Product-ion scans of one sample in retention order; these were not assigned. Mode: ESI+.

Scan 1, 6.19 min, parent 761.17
335.13	100
336.13	20
449.04	13
447.04	9
411.07	6
413.06	5
451.04	3
179.06	3
337.13	3
412.07	2

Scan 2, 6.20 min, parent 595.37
595.38	100
450.00	11
244.13	10
281.15	9
287.19	9
259.12	9
271.15	9
337.11	8
443.82	8
536.54	8
127.20	8
176.15	8
592.85	8
173.08	8

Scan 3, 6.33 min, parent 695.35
335.12	100
323.20	24
383.22	24
336.13	22
384.22	10
301.14	9
128.96	8
257.18	8
335.26	8
298.18	7
385.19	7
419.18	7
580.77	7
629.29	7

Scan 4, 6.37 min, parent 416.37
293.13	100
297.27	83
298.07	67
347.15	67
416.37	66
336.16	63
297.92	56
235.14	53
414.18	52
407.07	51
377.10	48
395.29	48
211.07	46
102.00	45

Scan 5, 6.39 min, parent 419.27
419.28	100
419.18	17
252.99	5
297.29	4
377.09	4
155.07	3
387.11	3
127.57	3
220.93	3
321.14	3
159.00	3
163.04	3
226.95	3
183.07	3

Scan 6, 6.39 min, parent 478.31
478.32	100
435.26	13
434.26	9
372.09	8
449.29	8
360.60	7
438.15	7
411.16	6
409.95	6
475.32	6
139.98	6
405.22	6
474.22	6
205.04	5

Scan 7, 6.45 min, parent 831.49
367.22	100
427.25	66
368.23	26
428.25	23
307.20	10
369.23	7
285.22	6
429.25	6
427.14	6
243.21	5
366.73	4
308.21	4
233.38	3
441.22	3

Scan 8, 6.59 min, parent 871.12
447.06	100
445.06	68
411.08	30
449.06	23
446.07	22
448.06	21
409.09	21
299.12	14
413.09	11
451.06	9
410.09	8
450.06	7
277.13	6
412.09	4

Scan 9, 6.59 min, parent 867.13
445.07	100
447.06	81
299.12	31
409.09	27
411.09	15
449.06	14
446.07	12
448.07	12
410.09	9
277.14	6
412.09	6
443.23	5
300.12	4
413.08	3

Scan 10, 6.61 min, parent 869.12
447.06	100
445.07	88
449.06	37
411.09	27
409.09	26
446.07	25
448.07	17
299.12	16
410.09	13
451.06	9
444.21	8
463.08	5
443.24	5
411.17	5

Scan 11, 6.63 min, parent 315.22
315.23	100
313.22	12
69.97	10
177.17	8
315.18	8
238.63	8
122.10	8
263.42	8
55.77	8
273.89	7
195.12	7
258.28	7
127.11	7
200.25	7

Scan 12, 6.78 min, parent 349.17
349.18	100
312.13	7
285.43	6
349.14	6
114.03	5
347.21	5
202.10	5
235.12	5
249.12	5
347.16	5
282.92	4
216.93	4
309.93	4
349.32	4

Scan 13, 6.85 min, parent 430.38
430.39	100
311.29	46
312.30	21
367.22	14
226.95	10
256.98	6
428.23	5
257.13	5
260.00	5
311.21	5
258.98	5
365.24	5
140.05	4
295.89	4

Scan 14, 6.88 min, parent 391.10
391.11	100
389.27	16
257.61	7
391.16	7
89.06	6
349.18	6
118.07	6
277.38	6
317.68	6
220.93	5
388.31	5
149.02	5
214.01	5
274.92	5

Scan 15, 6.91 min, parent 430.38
430.39	100
311.29	84
391.11	82
392.12	26
312.29	21
158.96	9
113.14	8
430.31	8
350.89	8
363.69	7
97.10	7
191.03	7
369.04	7
374.29	7

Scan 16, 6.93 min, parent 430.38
391.11	100
430.39	50
311.29	43
392.11	20
312.30	15
430.32	8
241.79	7
65.32	7
153.06	7
402.20	6
140.10	6
192.05	6
286.44	6
222.48	5

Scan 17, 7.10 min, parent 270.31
270.31	100
176.97	11
257.66	10
226.14	10
249.15	10
135.00	9
114.04	9
195.14	9
248.91	9
149.02	8
262.92	8
140.95	8
228.86	8
155.10	8

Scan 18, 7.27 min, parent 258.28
258.28	100
256.26	27
215.99	7
111.36	6
256.01	6
123.16	6
147.09	6
150.76	6
213.92	6
200.16	6
256.30	6
103.72	5
109.10	5
189.12	5

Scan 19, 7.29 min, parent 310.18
228.10	100
229.11	18
310.13	12
291.19	10
141.13	8
193.61	8
194.11	8
143.09	7
310.26	7
123.20	7
229.86	7
170.94	7
196.08	7
156.89	6

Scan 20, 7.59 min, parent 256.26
256.26	100
111.12	7
194.14	5
88.29	5
240.16	5
156.02	5
178.99	5
83.50	5
237.22	5
155.15	4
201.61	4
130.71	4
214.92	4
181.16	4

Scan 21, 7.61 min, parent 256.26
256.26	100
224.20	7
163.15	5
203.65	5
189.16	4
203.18	4
208.18	4
52.65	4
130.12	4
199.53	4
190.62	4
92.61	4
111.12	4
147.56	4

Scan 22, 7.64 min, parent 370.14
370.14	100
338.12	31
310.12	14
311.13	11
339.12	10
348.75	6
156.18	6
203.07	6
220.94	6
311.24	6
140.07	5
355.67	5
140.14	5
248.26	5

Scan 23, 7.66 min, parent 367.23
367.24	100
338.11	9
365.20	5
325.22	5
136.12	3
286.31	3
328.23	3
327.24	3
367.07	3
156.14	3
182.06	3
251.59	3
326.22	3
112.83	3

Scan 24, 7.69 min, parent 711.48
367.24	100
368.24	33
622.27	12
566.30	11
314.21	11
363.24	10
492.89	10
237.18	10
288.34	10
510.09	9
156.14	9
288.92	9
370.90	9
661.76	9

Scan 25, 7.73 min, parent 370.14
370.14	100
367.24	14
310.12	13
338.12	12
368.24	6
339.12	4
370.24	4
172.12	3
327.10	3
107.05	3
301.91	3
227.41	3
207.08	2
214.92	2

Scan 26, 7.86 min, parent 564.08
564.09	100
222.09	92
562.09	78
479.09	71
477.09	40
247.13	36
437.07	25
223.10	21
478.10	21
180.08	20
408.04	18
304.09	17
167.06	16
480.08	13

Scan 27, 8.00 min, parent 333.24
333.24	100
310.89	4
301.54	4
178.65	4
160.18	4
175.90	4
249.89	4
333.20	4
333.40	4
152.94	3
212.58	3
240.24	3
287.12	3
297.16	3

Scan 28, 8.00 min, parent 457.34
457.35	100
433.20	12
455.75	11
399.17	10
289.11	10
219.94	9
407.21	9
192.93	9
323.15	9
177.09	8
226.96	8
128.06	7
282.24	7
409.09	7

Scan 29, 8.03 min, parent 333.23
333.24	100
220.94	7
306.42	6
305.52	6
227.59	6
261.38	6
162.04	5
175.15	5
292.24	5
133.99	5
252.12	5
287.11	5
137.98	5
251.96	5

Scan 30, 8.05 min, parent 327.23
327.23	100
286.31	10
310.60	5
268.64	5
279.24	5
187.37	5
325.28	5
233.08	5
273.07	5
218.10	5
303.29	5
172.09	4
269.00	4
289.24	4

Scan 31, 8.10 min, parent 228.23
228.23	100
145.93	14
186.96	12
158.97	8
194.14	7
156.12	7
161.95	7
152.15	6
145.95	6
191.45	6
62.07	5
69.57	5
171.94	5
211.46	5

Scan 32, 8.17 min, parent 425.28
425.29	100
301.14	8
288.92	6
220.93	4
423.23	4
425.13	4
423.28	3
284.58	3
345.24	3
319.17	3
103.43	2
349.26	2
408.38	2
181.08	2

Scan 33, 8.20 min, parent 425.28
425.29	100
288.92	19
425.20	7
220.93	7
154.07	6
355.90	6
173.10	6
313.24	6
360.88	6
349.28	5
425.11	5
292.92	5
130.16	5
340.68	5

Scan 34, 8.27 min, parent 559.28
339.14	100
477.09	70
340.14	42
428.21	38
247.13	34
408.03	28
291.15	26
559.38	23
330.04	23
167.06	22
294.07	21
366.02	21
559.28	19
544.08	17

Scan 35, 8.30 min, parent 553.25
553.26	100
419.18	13
318.16	13
157.70	12
482.84	11
428.83	10
553.40	10
226.96	9
470.79	8
161.09	8
216.93	8
463.51	8
489.08	8
245.07	7

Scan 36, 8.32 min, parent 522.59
522.59	100
270.31	16
226.95	9
260.10	7
409.28	7
321.12	6
345.17	6
326.89	6
371.22	6
401.75	6
458.34	6
479.31	6
519.85	6
157.08	6

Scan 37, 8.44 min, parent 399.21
399.21	100
156.14	1
399.15	1

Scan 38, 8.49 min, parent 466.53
466.53	100
466.32	7
461.33	7
401.21	6
259.92	6
401.03	4
241.16	4
436.92	4
447.15	4
464.19	4
177.11	4
307.86	4
463.27	4
280.89	4

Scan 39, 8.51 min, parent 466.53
466.54	100
464.31	12
399.21	8
466.31	8
328.84	6
399.25	6
374.84	6
463.31	6
466.22	6
294.17	6
466.83	6
338.84	6
400.21	6
402.32	6

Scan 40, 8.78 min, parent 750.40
709.38	100
711.38	43
710.38	42
712.39	24
226.95	17
158.97	12
750.48	8
713.39	7
175.08	7
388.84	7
305.92	6
747.45	6
351.08	6
263.12	6

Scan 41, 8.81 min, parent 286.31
286.31	100
284.29	55
284.14	4
266.67	4
268.30	4
263.16	4
196.00	4
230.13	3
195.54	3
184.20	3
163.95	3
235.68	3
246.00	3
269.41	3

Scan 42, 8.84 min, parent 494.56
494.57	100
288.92	12
188.10	10
270.34	9
184.90	8
232.21	8
492.54	7
125.10	7
225.11	7
245.59	7
332.69	7
292.78	7
242.29	6
427.27	6

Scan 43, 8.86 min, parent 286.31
286.31	100
284.30	49
220.94	6
284.34	5
268.30	5
286.14	4
158.03	4
196.44	4
216.47	4
200.14	3
228.11	3
175.97	3
105.56	3
170.94	3

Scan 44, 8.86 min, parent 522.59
522.60	100
251.20	9
288.92	9
519.84	9
249.16	8
254.92	8
306.90	8
121.10	8
250.18	8
184.89	7
283.17	7
352.26	7
485.30	7
489.81	7

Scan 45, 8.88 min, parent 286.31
286.31	100
284.29	15
216.53	4
199.65	3
220.94	3
65.07	3
286.01	3
70.37	3
268.66	3
286.36	3
286.22	3
280.11	3
248.89	2
282.18	2

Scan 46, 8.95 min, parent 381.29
381.30	100
313.20	11
305.28	11
251.10	10
99.06	10
296.20	10
243.94	9
107.97	9
343.14	9
381.18	9
190.19	9
307.73	9
334.25	9
357.12	9

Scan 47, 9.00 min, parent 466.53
466.54	100
214.25	4
330.92	4
208.09	3
261.15	3
356.92	3
449.33	3
431.76	3
223.06	3
359.29	3
137.13	3
370.80	3
176.52	3
242.29	3

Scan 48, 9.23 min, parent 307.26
307.26	100
305.16	24
307.15	10
307.22	8
145.05	6
250.26	6
76.04	6
307.19	6
249.26	5
193.19	5
238.91	5
258.87	5
155.14	5
239.91	5

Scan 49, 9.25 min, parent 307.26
307.26	100
305.16	40
137.14	20
123.12	18
273.25	17
247.75	14
149.13	12
307.15	11
53.43	11
259.98	11
305.19	11
276.68	10
305.23	10
263.29	10

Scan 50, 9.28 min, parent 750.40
709.38	100
711.38	66
710.38	53
712.38	25
713.38	8
694.37	8
226.95	7
331.25	5
750.42	5
693.35	5
684.85	4
708.97	4
333.28	4
362.92	4

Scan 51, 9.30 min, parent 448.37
448.37	100
277.24	25
276.23	23
430.36	21
306.24	15
193.14	15
208.14	14
307.24	13
446.28	11
164.10	10
309.23	10
250.17	10
150.12	9
235.19	9

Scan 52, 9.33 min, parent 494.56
494.56	100
220.93	4
460.28	4
218.36	4
373.71	4
454.30	4
226.95	4
242.29	4
269.85	4
233.12	4
410.32	3
466.43	3
481.16	3
326.24	3

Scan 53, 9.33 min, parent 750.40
709.38	100
711.38	85
710.38	43
712.38	21
304.09	8
713.38	7
695.34	7
261.15	6
140.05	6
748.15	6
362.92	6
693.35	6
686.48	6
226.96	5

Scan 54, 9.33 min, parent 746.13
709.38	100
710.38	43
746.12	21
261.14	19
226.96	15
304.10	12
746.17	12
305.10	12
693.36	11
744.14	9
743.97	8
711.37	7
728.20	7
183.23	7

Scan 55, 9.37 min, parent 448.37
448.37	100
318.24	94
319.24	19
430.36	13
317.23	10
431.37	9
306.24	7
274.22	6
292.22	6
307.24	4
226.96	4
445.28	4
360.29	4
423.86	4

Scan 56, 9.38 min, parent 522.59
522.60	100
270.31	6
184.89	5
195.10	4
375.33	4
69.17	4
158.09	4
505.28	4
277.18	4
301.18	4
106.39	4
452.94	4
268.29	3
233.23	3

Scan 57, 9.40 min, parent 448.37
448.37	100
318.24	78
430.37	23
319.24	15
226.95	12
306.24	10
320.25	9
317.24	8
164.10	8
141.06	8
66.18	7
184.90	7
274.22	7
82.59	7

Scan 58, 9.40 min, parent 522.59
522.60	100
522.66	5
522.31	5
430.49	4
336.33	4
520.67	4
252.88	3
425.24	3
293.20	3
263.26	3
452.23	3
254.19	3
480.69	3
343.20	3

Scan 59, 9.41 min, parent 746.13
709.38	100
261.14	32
710.38	23
167.06	15
288.15	15
746.14	13
744.14	11
304.10	11
200.96	11
659.15	10
661.14	10
693.33	8
746.47	8
445.22	8

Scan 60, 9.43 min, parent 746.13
709.38	100
710.38	36
261.14	14
524.83	10
288.17	10
307.09	9
332.26	9
683.76	9
694.35	9
147.11	8
345.21	8
709.61	8
472.81	8
489.18	8

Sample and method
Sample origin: Cyanobacteria
Acquired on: maXis
Preparation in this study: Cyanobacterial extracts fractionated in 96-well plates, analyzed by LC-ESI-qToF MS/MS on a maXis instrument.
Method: LC-ESI-qToF MS/MS, maXis
Project: Cyanobacteria
